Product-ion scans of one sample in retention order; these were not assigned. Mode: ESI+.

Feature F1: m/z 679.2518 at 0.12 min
365.1360 100
337.1046 54
366.1393 23
338.1088 8
339.1137 3
367.1365 2
365.0556 2

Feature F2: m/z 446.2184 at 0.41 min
132.1015 100
86.0954 47
233.0821 18
149.0598 16
245.1131 9
133.1047 6
87.0975 5
105.0340 5
230.1201 3
234.0836 3
102.0575 3
84.0809 2
316.1438 2

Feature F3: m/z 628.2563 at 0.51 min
382.1617 100
221.1291 73
249.1235 38
412.1730 30
251.1393 25
383.1636 20
279.1341 18
394.1621 18
143.1182 15
171.1133 14
261.1239 14
269.1505 10
325.1404 10
233.1299 10

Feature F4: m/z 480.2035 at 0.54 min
166.0864 100
120.0807 95
149.0607 12
121.0839 9
407.0539 6
337.1057 6
167.0895 6
230.1380 4
150.0605 4
215.0232 4
409.0592 3
144.0655 3
126.0559 3
194.1189 3

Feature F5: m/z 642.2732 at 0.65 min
396.1780 100
426.1888 35
408.1774 32
397.1817 23
462.2101 20
283.0916 13
307.1302 12
279.1349 11
444.2000 11
427.1904 11
196.1335 10
230.1360 10
319.1298 9
149.0606 9

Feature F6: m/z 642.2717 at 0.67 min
396.1774 100
408.1756 37
426.1875 30
462.2089 23
397.1808 17
279.1361 17
283.0919 17
307.1296 16
196.1345 13
149.0605 13
319.1320 12
164.1073 11
444.1994 10
230.1389 10

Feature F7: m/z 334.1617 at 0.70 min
149.0600 100
105.0328 29
150.0630 11
157.0613 3
106.0352 2

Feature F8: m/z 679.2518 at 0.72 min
365.1367 100
337.1051 54
366.1400 25
338.1110 12
377.1295 4
367.1398 3
217.0842 3
490.2099 2
339.1141 2
245.0776 2

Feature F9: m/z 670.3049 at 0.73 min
424.2089 100
454.2177 49
622.0283 49
263.1778 37
436.2079 27
425.2125 23
455.2219 23
325.1401 21
291.1703 20
623.0336 18
163.0755 16
213.1629 12
490.2410 12
182.1188 12

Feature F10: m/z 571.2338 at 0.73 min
325.1392 100
337.1065 35
365.1349 30
261.1091 18
391.1721 17
247.1308 17
355.1489 15
326.1440 15
373.1597 15
198.0771 12
307.1295 12
201.1255 10
279.1346 8
132.1003 7

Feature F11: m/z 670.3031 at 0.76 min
424.2076 100
622.0286 96
263.1746 54
454.2192 49
425.2099 28
291.1714 27
436.2004 25
623.0273 22
182.1198 21
325.1396 21
216.1242 17
490.2454 16
423.1554 14
292.1764 12

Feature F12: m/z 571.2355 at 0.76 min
325.1399 100
365.1383 46
337.1064 33
261.1088 24
373.1606 23
355.1525 18
198.0760 17
326.1446 16
247.1303 14
210.1137 9
96.0450 8
132.1017 8
327.1506 8
201.1207 7

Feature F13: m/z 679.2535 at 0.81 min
365.1363 100
337.1056 46
366.1396 21
338.1067 8
377.1294 3
367.1430 3
133.0612 3
245.0776 2

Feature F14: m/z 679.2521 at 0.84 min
365.1367 100
337.1053 48
366.1394 21
338.1068 11
437.2437 3
367.1442 3

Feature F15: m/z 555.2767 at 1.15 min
309.1823 100
307.1661 56
230.1396 24
355.1875 21
339.1941 21
310.1845 21
517.2416 19
373.1991 18
392.1916 15
357.2027 13
375.2153 13
229.1562 13
150.0911 12
182.1192 11

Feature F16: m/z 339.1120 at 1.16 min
337.1064 100
105.0337 43
163.0755 20
169.0181 10
149.0117 8
339.1149 5
130.9999 5
197.0091 4
151.0058 4

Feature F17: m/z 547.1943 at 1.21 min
337.1057 100
338.1089 18
233.0790 12
339.1113 2

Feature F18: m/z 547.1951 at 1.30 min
337.1058 100
338.1087 21
233.0797 14
243.1362 2

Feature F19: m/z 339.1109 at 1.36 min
337.1055 100
105.0332 37
163.0757 24
131.0032 13
149.0129 12
215.0212 9
169.0200 9
151.0080 8
263.0058 6
167.0229 5
149.0615 5
166.0877 4

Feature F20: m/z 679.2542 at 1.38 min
365.1368 100
337.1060 51
366.1389 20
338.1091 12
438.2238 5
367.1485 3
468.2350 3
277.1901 2

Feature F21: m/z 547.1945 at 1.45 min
337.1060 100
338.1094 17
233.0792 12
243.1332 2

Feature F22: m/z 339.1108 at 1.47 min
337.1056 100
105.0330 34
163.0752 18
149.0136 10
151.0091 8
169.0179 5
167.0201 5
339.1093 4
131.0022 4

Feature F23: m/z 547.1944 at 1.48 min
337.1058 100
338.1078 20
233.0799 14
243.1349 7
192.0666 3
339.1149 2
234.0827 2

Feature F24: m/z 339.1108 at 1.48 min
337.1048 100
105.0327 46
163.0758 23
149.0112 15
173.0134 10
169.0189 8
149.0558 8
151.0065 7
215.0230 7
86.0944 6
191.0268 5
131.0011 5
267.0521 4

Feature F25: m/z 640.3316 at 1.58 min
394.2348 100
277.1917 56
424.2447 38
305.1886 31
395.2361 24
196.1349 22
164.1097 20
425.2507 15
335.1976 13
406.2345 13
307.1995 12
392.1959 11
212.1302 9
281.1532 8

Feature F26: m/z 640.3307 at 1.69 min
394.2352 100
277.1921 59
424.2446 50
196.1335 30
305.1862 27
406.2335 27
307.2025 23
395.2367 21
230.1389 20
194.1193 17
335.1977 15
164.1080 14
425.2495 12
460.2718 12

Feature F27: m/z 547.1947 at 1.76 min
337.1055 100
338.1096 25
233.0796 16
339.1084 3
234.0844 2

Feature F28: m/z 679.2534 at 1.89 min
365.1379 100
337.1063 55
366.1405 23
338.1086 11
367.1449 5

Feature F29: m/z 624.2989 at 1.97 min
622.0310 100
540.0076 10
477.9894 4
558.0168 3
378.2054 2

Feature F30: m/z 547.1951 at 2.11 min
337.1062 100
338.1093 24
233.0784 18
339.1102 3

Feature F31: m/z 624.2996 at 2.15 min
622.0319 100
540.0082 11
263.1401 5
235.1451 5
477.9911 4
378.2049 4
558.0180 3

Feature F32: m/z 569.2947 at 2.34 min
323.1986 100
324.2015 19
196.1343 17
371.2201 15
353.2093 13
164.1077 11
245.1871 10
389.2300 10
217.1201 9
230.1401 7
129.1028 6
533.2711 6
447.2377 6
210.1130 6

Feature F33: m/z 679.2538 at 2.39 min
365.1382 100
337.1061 54
366.1410 19
338.1102 10
367.1391 2

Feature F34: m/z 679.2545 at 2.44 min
365.1379 100
337.1065 45
366.1413 21
338.1118 13
367.1454 3

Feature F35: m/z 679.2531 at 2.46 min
365.1382 100
337.1067 52
366.1424 24
338.1108 10

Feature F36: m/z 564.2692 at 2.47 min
323.1979 100
217.1193 27
196.1345 27
371.2198 19
353.2079 17
164.1079 14
389.2306 13
230.1414 12
245.1869 11
210.1136 8
86.0963 7
337.1043 6
277.1934 6
212.1281 5

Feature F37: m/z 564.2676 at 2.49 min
323.1985 100
251.1276 25
217.1186 24
353.2113 21
371.2193 20
230.1396 18
196.1355 16
389.2313 14
210.1129 13
164.1090 13
245.1867 12
552.2386 8
276.1466 6
337.1078 6

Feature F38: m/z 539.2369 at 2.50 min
377.1842 100
218.0943 49
378.1838 19
337.1039 14
149.0601 10
213.1245 8
539.2374 8
359.1693 6
246.0878 6
377.1388 5
105.0337 5
159.0933 5
331.1764 4

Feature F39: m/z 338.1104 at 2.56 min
338.1127 100
105.0344 40
151.0075 34
149.0131 27
110.0721 25
169.0174 20
179.0028 19
84.0824 19
215.0222 18

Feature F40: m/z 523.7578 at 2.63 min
337.1064 100
217.1194 57
338.1101 21
129.1029 13
244.1277 12
133.0614 9
218.1215 7
198.1231 6
70.0644 6
130.0495 6
84.0835 5
195.1052 5
456.2061 5
226.1200 5

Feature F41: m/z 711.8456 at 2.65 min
588.7962 100
302.1363 84
589.2989 80
603.8030 56
604.3045 41
589.7991 25
129.1024 22
500.2376 22
227.1039 18
621.8140 17
303.1397 16
279.1349 15
436.1733 15
199.1086 15

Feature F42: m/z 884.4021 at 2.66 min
217.1193 100
452.2045 46
422.1957 31
668.3163 28
339.1202 25
866.3960 20
330.2036 16
638.3085 15
309.1107 15
453.2086 14
867.3922 13
650.2823 13
669.3182 11
375.1414 11

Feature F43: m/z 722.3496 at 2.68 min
217.1197 100
452.2077 31
339.1186 22
357.1317 18
309.1082 17
330.2016 15
375.1418 14
668.3184 13
488.2271 11
213.1231 11
347.1472 10
376.1458 8
704.3301 8
453.2086 8

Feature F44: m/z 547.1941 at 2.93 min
337.1073 100
338.1091 20
233.0796 14
213.1240 5
234.0810 3
339.1125 2

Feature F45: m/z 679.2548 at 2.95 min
365.1385 100
337.1077 49
366.1395 22
338.1108 11
367.1433 3

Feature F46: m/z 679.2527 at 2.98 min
365.1382 100
337.1071 50
366.1425 23
338.1099 10
367.1469 4

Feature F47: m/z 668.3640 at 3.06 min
422.2676 100
277.1938 74
452.2788 48
305.1879 43
423.2679 32
622.0316 24
196.1331 23
434.2673 22
307.2038 21
335.1962 18
278.1948 15
453.2815 14
213.1255 13
164.1057 12

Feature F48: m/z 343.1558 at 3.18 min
163.0766 100
105.0343 78
86.0964 15
164.0800 6
106.0360 6
149.0594 3
199.1827 3

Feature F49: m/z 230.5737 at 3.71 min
105.0341 100
215.0244 89
197.0135 58
149.0607 43
179.0031 28
95.0495 15
160.9915 14
106.0377 8
216.0276 8
150.0646 7
77.0383 7
163.0285 7
198.0165 4
181.0384 4

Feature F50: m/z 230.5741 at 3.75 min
105.0338 100
215.0243 38
149.0603 36
197.0140 33
179.0039 18
95.0499 10
160.9919 6
181.0401 4
106.0349 4
77.0389 4
216.0284 3
150.0638 3
198.0199 3

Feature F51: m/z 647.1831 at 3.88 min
337.1077 100
333.0663 49
338.1112 14
334.0683 10
149.0604 6
335.0660 5

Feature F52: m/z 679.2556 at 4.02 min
365.1387 100
337.1071 46
366.1419 21
338.1118 12
367.1457 3

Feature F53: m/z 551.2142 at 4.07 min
487.1711 100
338.1111 77
469.1609 54
337.1076 46
488.1743 34
534.2529 24
387.1678 23
389.2000 20
405.1787 19
195.9602 17
154.9327 15
190.9552 14
339.1138 14
234.0820 13

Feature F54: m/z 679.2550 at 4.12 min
365.1392 100
337.1070 47
366.1428 21
338.1104 9
367.1423 4

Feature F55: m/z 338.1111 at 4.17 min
338.1112 100
149.0152 46
151.0087 45
167.0237 35
105.0334 31
215.0244 22
131.0013 21
169.0207 21
149.0610 20
191.0232 20
121.1041 17

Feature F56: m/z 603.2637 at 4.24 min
162.1137 100
542.2097 33
601.2823 29
440.1757 24
543.2136 11
365.1378 10
442.1613 9
441.1813 9
603.2686 8
368.1559 8
554.2516 6
358.1413 6
601.2216 6
544.1964 6

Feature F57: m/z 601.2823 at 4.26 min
162.1135 100
542.2081 35
601.2815 27
170.0613 17
442.1567 17
440.1781 16
365.1362 14
543.2142 13
544.2073 11
407.0612 9
368.1561 8
163.1164 8
422.1660 7
337.1086 6

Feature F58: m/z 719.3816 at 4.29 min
204.0886 100
126.0555 39
205.0917 15
138.0560 7
84.0451 5
462.2690 4
186.0779 4
168.0642 4
463.2742 3
418.1450 3
127.0590 2
480.2851 2
126.0229 2
149.0605 2

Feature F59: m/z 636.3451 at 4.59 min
342.1846 100
183.0933 54
144.0822 23
343.1885 23
136.0773 19
156.0838 18
316.1688 12
330.1797 10
636.3474 9
296.1783 9
184.0980 9
313.1585 8
295.1664 8
307.1703 7

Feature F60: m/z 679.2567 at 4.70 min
365.1393 100
337.1082 52
366.1426 23
338.1119 12
387.2094 4
369.1967 4
353.2367 4
367.1428 2

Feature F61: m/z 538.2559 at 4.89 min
538.2577 100
520.2422 18
162.1135 14
521.2518 10
502.2404 7
337.1141 5

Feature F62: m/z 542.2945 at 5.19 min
162.1136 100
337.1089 47
483.2202 14
163.1180 8
484.2261 5
233.0798 5
381.1856 5
339.1754 4
149.0608 3
103.0363 3
162.0708 3
225.1122 3
105.0375 3
278.1647 3

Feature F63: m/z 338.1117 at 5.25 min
338.1126 100
105.0348 59
149.0141 43
131.0010 34
167.0254 28
149.0605 25
215.0236 21
169.0144 19
263.0104 17

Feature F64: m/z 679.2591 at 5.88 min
365.1400 100
337.1087 49
366.1439 22
338.1107 9
367.1470 5
162.1143 4
365.0757 2

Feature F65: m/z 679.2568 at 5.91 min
365.1400 100
337.1084 47
366.1447 22
338.1113 10
367.1418 3

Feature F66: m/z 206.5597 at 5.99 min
105.0344 100
197.0143 82
179.0036 48
95.0500 26
160.9933 16
77.0395 14
150.9852 10
106.0396 8
117.0049 7
198.0200 7
199.0481 6
166.9941 4

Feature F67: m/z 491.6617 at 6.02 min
334.1008 100
149.0614 64
105.0343 42
475.1125 29
371.0847 13
335.1037 12
215.0251 11
285.0686 9
389.0955 9
476.1151 9
197.0146 8
150.0648 7
267.0578 7
179.0037 4

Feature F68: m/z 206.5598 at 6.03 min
105.0349 100
197.0147 83
179.0027 53
95.0499 25
77.0391 23
160.9926 16
150.9846 12
117.0023 10
168.9980 7
184.0047 4
106.0435 4

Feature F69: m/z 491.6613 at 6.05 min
334.1007 100
149.0613 61
105.0344 41
475.1122 27
335.1028 12
371.0840 12
215.0258 10
285.0685 10
389.0946 9
476.1156 8
197.0143 8
150.0653 7
267.0573 7
179.0039 4

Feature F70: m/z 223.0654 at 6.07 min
215.0253 100
105.0348 87
197.0141 73
179.0031 52
160.9933 31
95.0497 19
77.0393 17
131.0030 14
216.0298 13
106.0470 9
163.0308 8
149.0133 7
145.0197 6
117.0018 6

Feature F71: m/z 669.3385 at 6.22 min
337.1088 100
373.2305 75
391.2399 35
374.2343 20
355.2207 20
338.1077 18
669.3454 13
353.2120 7
622.0305 7
246.9811 7
371.2196 6
353.1073 6
261.1041 6
356.2238 6

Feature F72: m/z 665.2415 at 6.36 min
351.1238 100
337.1089 69
352.1277 15
338.1115 12
246.9800 5
407.0597 4
622.0358 4
337.2725 4
367.1857 3
264.9919 3
353.1262 2
149.0597 2
353.0814 2

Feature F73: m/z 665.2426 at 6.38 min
351.1244 100
337.1087 64
352.1276 23
338.1106 17
246.9812 9
337.2762 8
622.0302 7
407.0585 4
663.4362 4
353.1254 3
349.2439 3

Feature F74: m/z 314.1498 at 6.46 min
149.0616 100
105.0345 37
150.0650 10
197.0139 4
215.0254 3
106.0384 3

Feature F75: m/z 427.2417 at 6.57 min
335.1937 100
353.2038 85
336.1984 24
317.1811 21
105.0349 20
215.0262 20
163.0778 12
354.2103 10
197.0160 9
179.0047 7
160.9930 7
333.1503 6
337.2060 6
318.1830 6

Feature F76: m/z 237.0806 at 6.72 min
105.0352 100
215.0256 90
197.0143 49
179.0049 40
149.0146 25
131.0027 22
160.9943 12
95.0499 12
77.0401 12
216.0301 10
98.9767 8
167.0258 7
106.0390 7
100.9935 6

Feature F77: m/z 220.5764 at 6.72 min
215.0252 100
105.0354 74
197.0127 47
179.0040 24
160.9944 18
150.9880 12
95.0506 9
77.0391 8
106.0379 7
216.0271 5

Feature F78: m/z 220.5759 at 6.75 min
215.0254 100
105.0348 86
197.0142 53
179.0045 52
95.0498 18
77.0387 18
160.9933 13
150.9880 8
198.0192 8
216.0314 7
168.9962 6

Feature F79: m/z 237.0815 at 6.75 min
105.0345 100
215.0259 46
197.0145 44
179.0039 25
149.0145 18
95.0505 17
160.9922 16
131.0039 14
233.0353 8
77.0396 8
98.9766 6
163.0777 6
216.0252 5
112.9912 5

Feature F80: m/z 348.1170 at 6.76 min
105.0351 100
149.0611 52
215.0245 36
197.0136 34
179.0044 28
106.0390 16
163.0784 15
164.0829 13
345.0718 10
327.1903 8
160.9953 6
267.0556 6
285.0717 5
107.0399 5

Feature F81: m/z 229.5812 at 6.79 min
215.0263 100
105.0350 87
197.0141 85
179.0029 53
160.9932 24
95.0502 15
77.0394 7
117.0018 5

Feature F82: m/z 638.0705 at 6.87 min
133.0869 100
177.1140 67
89.0613 63
337.2080 49
166.0933 47
247.2113 43
451.2368 35
188.1059 30
407.2080 30
291.2331 28
147.0831 26
144.0773 23
495.2627 22
121.0660 22

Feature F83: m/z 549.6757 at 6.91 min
133.0882 100
89.0605 58
177.1136 57
337.1078 56
247.2100 55
407.2101 50
451.2399 43
495.2610 38
121.0657 30
338.1096 28
291.2361 26
144.0782 24
147.0836 23
166.0922 23

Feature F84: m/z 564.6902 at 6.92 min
133.0881 100
89.0607 77
247.2079 52
407.2088 45
121.0667 44
561.4016 43
451.2363 41
177.1159 40
147.0816 38
495.2648 37
291.2373 34
562.4112 26
166.0930 22
124.0832 20

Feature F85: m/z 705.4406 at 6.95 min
705.4344 100
133.0877 11
702.4261 8
247.2099 8
702.9292 7
177.1158 6
89.0607 6
365.1425 5
291.2362 5
144.0795 4
407.2116 4
703.4332 3
121.0666 3
166.0935 3

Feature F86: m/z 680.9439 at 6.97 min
365.1429 100
337.1119 50
133.0879 22
366.1472 22
247.2119 18
89.0612 15
177.1156 15
291.2382 15
338.1144 10
144.0805 8
451.2402 8
121.0672 8
166.0938 7
147.0825 6

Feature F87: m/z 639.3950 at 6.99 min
639.3929 100
636.3868 11
133.0879 8
636.8857 8
247.2091 6
89.0606 5
637.3903 4
291.2348 4
177.1153 4
144.0802 3
121.0666 3
407.2088 2
451.2380 2
166.0930 2

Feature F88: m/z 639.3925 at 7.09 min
639.3998 100
133.0866 10
636.3884 9
337.1071 9
636.8819 8
637.3861 5
89.0604 5
247.2031 4
341.2089 4
124.0807 4
637.8878 4
144.0778 3
166.0907 3

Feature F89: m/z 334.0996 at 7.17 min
149.0614 100
105.0338 36
150.0649 12
215.0233 12
197.0130 8
149.0093 4
267.0602 4
131.0041 3
179.0040 3
106.0379 3
285.0690 3

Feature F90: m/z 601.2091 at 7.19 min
601.2104 100
381.0975 21
233.0807 19
341.3099 10
382.1017 7
365.1454 7
479.1742 6
407.0590 4
409.0631 3
599.3554 3
342.3113 3
313.1550 3
155.0132 2
234.0845 2

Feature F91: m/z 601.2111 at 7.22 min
601.2114 100
381.0977 23
233.0801 20
479.1714 17
133.0873 6
365.1404 6
341.3065 5
89.0604 5
382.1014 4
407.0564 3
261.1105 3
342.3106 2
480.1721 2
389.0515 2

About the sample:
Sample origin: Homo sapiens
Instrument: maXis
Preparation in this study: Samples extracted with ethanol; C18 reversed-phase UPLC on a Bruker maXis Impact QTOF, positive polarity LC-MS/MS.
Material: feces
Clinical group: healthy late preterm infant
Method: C18 RP-UPLC maXis Impact positive mode
Tags: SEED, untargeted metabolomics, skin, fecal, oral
